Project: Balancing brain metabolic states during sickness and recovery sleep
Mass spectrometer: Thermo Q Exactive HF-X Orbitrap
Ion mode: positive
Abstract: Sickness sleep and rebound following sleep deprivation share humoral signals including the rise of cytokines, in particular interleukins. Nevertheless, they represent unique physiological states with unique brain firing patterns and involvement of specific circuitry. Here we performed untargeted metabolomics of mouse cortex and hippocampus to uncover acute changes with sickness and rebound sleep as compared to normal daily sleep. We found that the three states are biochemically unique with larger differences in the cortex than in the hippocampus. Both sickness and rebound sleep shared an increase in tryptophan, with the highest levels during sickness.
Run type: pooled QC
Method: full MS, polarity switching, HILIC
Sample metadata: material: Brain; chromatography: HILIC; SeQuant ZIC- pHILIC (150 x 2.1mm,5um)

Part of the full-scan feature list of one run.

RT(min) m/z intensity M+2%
10.44 584.088 2.7e6 4
10.44 125.071 1.7e6 -
10.44 580.972 1.1e6 -
10.44 589.043 1.0e6 -
10.44 426.991 8.7e5 -
10.44 502.985 4.7e5 -
10.44 665.038 4.0e5 -
10.44 809.010 2.7e5 -
10.48 239.139 3.3e6 -
10.48 262.050 3.8e5 -
10.48 212.103 2.6e5 -
10.50 291.129 2.9e6 -
10.50 212.089 5.7e5 -
10.52 453.083 3.1e5 -
10.54 529.984 8.6e5 -
10.54 529.972 8.0e5 16
10.54 346.126 5.9e5 -
10.54 365.062 3.9e5 -
10.54 570.998 2.6e5 -
10.55 427.095 1.4e6 -
10.55 422.035 1.2e6 -
10.55 871.060 6.8e5 -
10.55 683.966 3.3e5 -
10.55 302.059 2.9e5 -
10.55 91.015 2.8e5 -
10.57 386.046 2.0e6 -
10.57 727.122 1.5e6 -
10.57 442.042 5.1e5 -
10.57 768.066 3.9e5 -
10.57 522.008 3.4e5 -
10.57 562.010 3.2e5 -
10.57 402.020 2.6e5 -
10.59 540.028 1.2e6 -
10.59 538.082 6.0e5 -
10.65 127.039 9.0e5 -
10.67 243.074 1.6e6 -
10.67 372.544 4.7e5 -
10.69 225.016 1.9e6 -
10.69 242.642 1.7e6 -
10.69 207.005 8.2e5 -
10.69 744.082 7.0e5 -
10.69 258.110 5.6e5 -
10.69 320.108 3.5e5 -
10.71 278.063 3.3e6 -
10.71 283.018 3.0e6 -
10.71 98.984 2.9e6 -
10.71 127.039 1.9e6 -
10.71 521.066 1.5e6 -
10.71 339.014 4.8e5 -
10.71 298.992 4.3e5 -
10.71 205.118 4.3e5 -
10.71 543.048 3.3e5 -
10.71 360.149 2.8e5 -
10.71 109.028 2.6e5 -
10.72 234.077 5.1e5 -
10.72 375.114 4.4e5 -
10.72 458.982 4.2e5 -
10.72 205.002 4.2e5 -
10.72 478.957 3.0e5 -
10.74 263.087 2.3e6 -
10.74 408.161 2.0e6 -
10.74 437.000 1.9e6 -
10.74 343.053 1.3e6 -
10.76 84.044 5.1e6 -
10.76 217.997 1.8e6 -
10.76 254.948 5.1e5 -
10.76 394.891 4.7e5 -
10.76 612.964 4.3e5 -
10.76 404.025 4.2e5 -
10.76 236.938 4.0e5 -
10.76 253.964 2.9e5 -
10.78 124.087 2.9e6 -
10.78 287.087 1.9e6 -
10.78 102.055 1.5e6 -
10.78 552.844 1.4e6 -
10.78 76.273 6.8e5 -
10.78 241.081 6.7e5 -
10.78 550.880 5.3e5 -
10.78 76.274 5.3e5 -
10.78 269.076 4.4e5 -
10.78 245.076 3.6e5 -
10.80 199.987 5.5e6 -
10.80 114.066 3.9e6 -
10.80 158.045 6.9e5 -
10.80 709.790 6.2e5 -
10.80 131.053 4.4e5 -
10.80 113.060 3.7e5 -
10.80 828.088 3.6e5 -
10.80 249.071 2.9e5 -
10.82 95.996 1.0e6 -
10.82 187.000 8.6e5 -
10.82 902.795 5.4e5 -
10.82 158.956 4.5e5 -
10.82 167.106 3.8e5 -
10.84 177.657 7.9e5 -
10.84 710.219 7.1e5 -
10.84 882.830 4.7e5 -
10.84 140.995 3.5e5 -
10.84 155.070 3.4e5 -
10.84 80.973 3.2e5 -
10.84 621.692 3.1e5 -
10.85 550.868 5.0e6 -
10.85 239.967 2.5e6 -
10.85 352.916 1.9e6 -
10.85 392.914 1.4e6 -
10.85 194.995 1.4e6 -
10.85 315.941 9.9e5 -
10.85 352.971 6.0e5 -
10.85 584.817 4.7e5 -
10.85 273.917 4.1e5 -
10.85 238.980 3.4e5 -
10.87 195.001 4.3e6 -
10.87 374.904 3.6e6 -
10.87 257.977 2.4e6 -
10.87 132.223 7.0e5 -
10.87 314.943 6.9e5 -
10.87 409.852 5.1e5 -
10.87 410.945 5.1e5 -
10.87 291.082 5.0e5 -
10.87 450.878 3.6e5 -
10.87 140.949 3.5e5 -
10.87 107.085 2.6e5 -
10.89 88.232 5.4e6 -
10.89 88.233 4.3e6 -
10.89 415.930 3.4e6 14
10.89 194.982 2.0e6 -
10.89 140.011 1.6e6 -
10.89 726.831 1.4e6 -
10.89 545.925 1.3e6 -
10.89 585.816 7.5e5 -
10.89 338.341 7.0e5 -
10.89 728.820 6.9e5 -
10.89 621.192 6.0e5 -
10.89 132.224 5.9e5 -
10.89 464.143 5.0e5 -
10.89 408.854 4.8e5 -
10.89 160.965 4.6e5 -
10.89 78.316 4.2e5 -
10.89 119.085 3.7e5 -
10.89 354.871 3.6e5 -
10.89 77.986 3.0e5 -
10.91 193.992 3.4e6 -
10.91 393.919 8.8e5 -
10.91 220.002 8.3e5 -
10.91 238.038 7.4e5 -
10.91 123.040 6.6e5 -
10.91 721.888 6.2e5 -
10.91 97.005 6.0e5 -
10.91 146.980 4.9e5 -
10.91 544.456 4.2e5 -
10.91 414.848 3.3e5 -
10.91 98.982 2.8e5 -
10.93 194.020 2.5e6 -
10.93 194.018 2.4e6 -
10.93 193.976 2.3e6 -
10.93 552.856 2.2e6 -
10.93 95.997 2.1e6 -
10.93 176.964 1.9e6 -
10.93 176.289 8.3e5 -
10.93 241.964 4.6e5 -
10.93 351.014 4.4e5 -
10.93 376.901 4.4e5 -
10.93 572.815 4.2e5 -
10.93 172.097 3.8e5 -
10.93 194.786 3.8e5 -
10.93 193.214 3.6e5 -
10.93 897.852 3.3e5 -
10.95 376.893 2.4e6 -
10.95 176.984 1.6e6 -
10.95 613.158 1.6e6 -
10.95 352.884 1.5e6 -
10.95 352.877 9.8e5 -
10.95 176.979 9.7e5 -
10.95 621.066 4.6e5 -
10.95 277.103 3.6e5 -
10.95 80.973 3.4e5 -
10.97 176.953 6.0e6 -
10.97 176.977 5.7e6 -
10.97 308.080 1.1e6 -
10.97 140.950 5.5e5 -
10.97 193.983 5.0e5 -
10.97 414.862 4.5e5 -
10.98 714.640 6.6e5 -
10.98 193.988 5.7e5 -
10.98 194.009 4.4e5 -
10.98 117.091 4.2e5 -
10.98 133.105 2.8e5 -
11.00 176.975 5.4e6 -
11.00 164.067 4.3e5 -
11.00 517.428 2.6e5 -
11.00 284.294 2.6e5 -
11.02 621.317 6.8e5 -
11.02 176.288 5.6e5 -
11.02 710.363 4.7e5 -
11.02 194.012 3.8e5 -
11.02 194.047 3.0e5 -
11.04 194.004 1.7e6 -
11.04 194.005 6.9e5 -
11.04 309.094 3.4e5 -
11.04 177.001 2.8e5 -
